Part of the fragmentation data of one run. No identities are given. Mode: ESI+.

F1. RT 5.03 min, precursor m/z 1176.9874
263.144 24
264.148 4
296.203 4
341.187 5
360.198 100
361.201 19
362.200 3
408.223 3
459.268 5
638.366 7
639.362 3
1032.627 7
1033.628 5

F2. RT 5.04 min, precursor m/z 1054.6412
136.078 45
199.183 27
227.179 51
258.113 27
292.136 57
341.188 24
390.247 21
421.180 42
441.315 35
518.309 33
534.268 19
647.351 65
648.354 25
1054.642 100

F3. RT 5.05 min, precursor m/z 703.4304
86.098 55
136.078 100
181.100 30
183.152 32
199.184 70
211.147 22
227.180 83
231.176 65
258.113 30
292.136 71
390.246 26
421.181 40
518.311 21
647.351 33

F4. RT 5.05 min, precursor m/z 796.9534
159.094 24
188.073 39
205.100 64
211.149 40
242.155 29
292.135 100
324.235 22
402.185 31
420.198 31
473.223 27
491.238 27
586.310 34
604.324 28
743.420 28

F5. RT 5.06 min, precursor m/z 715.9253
188.074 54
205.102 47
211.148 22
292.134 58
347.191 17
365.201 100
366.203 23
393.245 35
393.748 21
402.186 17
478.287 67
479.288 20
688.426 48
689.430 22

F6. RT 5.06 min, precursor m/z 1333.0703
245.118 100
246.121 11
342.190 7
355.168 8
373.179 9
455.274 15
472.302 7
583.334 63
584.339 22
638.361 9
827.446 49
828.449 19
1032.627 12
1033.629 7

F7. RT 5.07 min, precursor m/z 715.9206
183.151 18
188.073 61
205.100 50
211.147 25
251.153 18
292.134 61
347.190 20
365.199 100
393.243 38
393.745 21
478.284 73
479.286 20
688.424 51
689.428 19

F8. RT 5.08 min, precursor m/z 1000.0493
245.116 100
246.120 12
296.199 9
340.167 13
341.183 9
342.187 15
408.218 12
409.251 9
455.272 20
583.333 43
584.337 18
638.361 22
827.442 17
828.449 11

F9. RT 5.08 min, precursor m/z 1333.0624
245.116 100
246.121 9
342.186 7
355.169 7
373.178 10
455.270 13
472.298 8
583.332 49
584.335 21
638.354 11
827.441 45
828.444 20
1032.625 14
1033.625 8

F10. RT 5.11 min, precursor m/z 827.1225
197.129 28
199.110 32
227.106 96
249.129 32
296.200 32
326.175 82
336.159 22
342.185 41
455.271 37
475.228 90
555.335 22
583.331 100
584.329 43
638.358 50

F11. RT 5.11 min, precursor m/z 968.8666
201.126 44
227.105 66
245.118 31
300.197 46
326.176 52
340.165 39
342.186 27
453.251 38
455.271 35
475.228 100
583.330 97
584.336 40
638.362 41
761.395 31

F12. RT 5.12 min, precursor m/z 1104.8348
147.080 5
244.132 25
245.134 5
251.141 4
281.155 5
299.162 4
317.177 5
341.186 100
342.188 20
380.188 5
395.231 7
410.199 4
488.259 5
526.275 6

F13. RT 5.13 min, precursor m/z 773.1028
150.059 36
199.109 29
200.141 100
227.105 66
228.135 37
245.130 22
249.129 30
326.176 32
342.186 40
455.272 44
475.227 40
583.331 91
584.338 41
638.360 45

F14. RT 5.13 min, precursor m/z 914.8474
199.110 29
227.106 71
326.175 62
340.166 50
342.185 28
453.253 60
455.273 37
475.229 100
476.231 34
583.332 89
584.333 34
638.360 35
653.369 77
654.372 29

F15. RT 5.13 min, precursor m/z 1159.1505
227.104 39
326.175 38
341.185 15
455.268 12
475.226 100
476.230 26
583.329 43
584.333 17
638.358 17
865.490 14
1032.620 19
1057.549 66
1058.554 36
1059.557 15

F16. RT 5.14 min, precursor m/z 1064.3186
120.082 4
173.129 11
201.126 8
227.104 4
244.132 26
284.164 5
296.162 5
302.173 7
341.186 100
342.189 20
395.234 5
488.255 6
526.272 5
673.343 4

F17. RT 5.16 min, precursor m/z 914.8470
199.110 31
226.119 34
227.105 81
296.200 38
326.175 52
340.163 42
453.255 38
455.269 26
475.227 100
583.328 70
584.333 28
638.356 26
653.366 78
654.366 26

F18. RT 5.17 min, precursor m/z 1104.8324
195.117 5
244.131 31
245.132 6
251.139 8
299.164 8
309.149 8
341.185 100
342.187 23
360.196 8
410.195 5
475.232 5
488.256 8
526.279 6
638.356 7

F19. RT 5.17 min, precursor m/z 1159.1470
227.104 41
249.130 11
326.173 48
341.185 20
342.184 13
455.268 13
475.226 100
476.230 26
583.329 45
584.329 16
865.480 12
1032.613 18
1057.551 57
1058.553 33

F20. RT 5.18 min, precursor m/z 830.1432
86.098 38
136.076 46
169.135 58
197.130 38
211.145 40
231.171 79
317.154 33
327.137 63
345.147 37
410.212 71
440.223 100
458.234 45
523.297 45
553.308 56

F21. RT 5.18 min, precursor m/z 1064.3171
197.129 8
201.125 9
227.104 11
244.131 27
326.174 9
327.160 11
340.163 8
341.185 100
342.187 21
378.205 11
408.216 10
475.227 20
583.326 10
638.355 11

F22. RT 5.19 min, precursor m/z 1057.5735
227.105 56
245.116 27
308.198 22
326.174 41
340.164 26
342.186 29
409.249 22
455.270 35
475.227 98
476.229 23
537.306 23
583.330 100
584.331 36
638.357 46

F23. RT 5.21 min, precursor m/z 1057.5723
227.105 71
245.117 65
296.198 27
326.175 45
340.166 26
342.185 40
408.216 24
455.270 39
475.226 100
476.229 25
583.328 100
584.332 42
638.357 55
1032.622 31

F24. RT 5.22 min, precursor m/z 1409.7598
227.105 34
245.116 26
326.175 35
455.268 14
475.227 100
476.230 24
583.329 76
584.331 25
638.355 17
827.438 21
1032.619 27
1033.623 14
1057.548 49
1058.549 34

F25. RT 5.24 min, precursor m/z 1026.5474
136.078 25
173.130 49
197.132 22
201.125 87
217.134 27
227.103 23
245.121 28
300.194 100
340.165 28
341.182 24
463.255 21
475.223 27
583.328 26
638.355 21

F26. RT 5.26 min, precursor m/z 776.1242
86.097 36
120.082 30
136.076 30
183.151 19
191.118 55
211.146 15
219.114 100
220.117 19
231.173 43
258.110 14
292.132 28
332.199 100
333.201 26
445.284 33

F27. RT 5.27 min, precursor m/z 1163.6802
219.114 44
332.199 100
333.202 21
360.194 67
361.198 18
441.309 34
445.283 46
608.347 27
609.350 17
736.408 21
865.453 47
866.450 16
1151.703 20
1163.682 52

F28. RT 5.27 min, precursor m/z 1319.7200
245.115 100
246.118 9
340.165 13
342.184 9
373.175 10
453.249 10
455.269 9
583.328 58
584.332 19
638.356 14
827.439 54
828.440 21
1032.618 22
1033.619 12

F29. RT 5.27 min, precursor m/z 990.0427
245.115 100
246.116 12
337.227 10
340.164 12
342.186 13
365.220 10
453.249 12
455.268 15
583.326 39
584.331 16
609.342 11
638.354 15
827.433 27
828.435 13

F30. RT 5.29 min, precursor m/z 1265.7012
245.115 100
246.117 14
300.194 11
340.165 11
342.183 10
455.268 14
583.327 63
584.330 19
638.358 15
827.434 45
828.438 18
968.026 10
1032.618 23
1033.618 11

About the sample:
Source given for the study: food metagenome
MS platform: maXis
Study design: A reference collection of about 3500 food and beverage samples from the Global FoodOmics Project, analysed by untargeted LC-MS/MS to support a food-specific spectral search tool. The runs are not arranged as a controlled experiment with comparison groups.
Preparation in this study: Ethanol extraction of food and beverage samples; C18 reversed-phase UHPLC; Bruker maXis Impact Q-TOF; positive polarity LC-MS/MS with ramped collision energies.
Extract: ethanol
Material: food and beverage
Method: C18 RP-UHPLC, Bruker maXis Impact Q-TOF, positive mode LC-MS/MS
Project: Global Foodomics dataset 3500
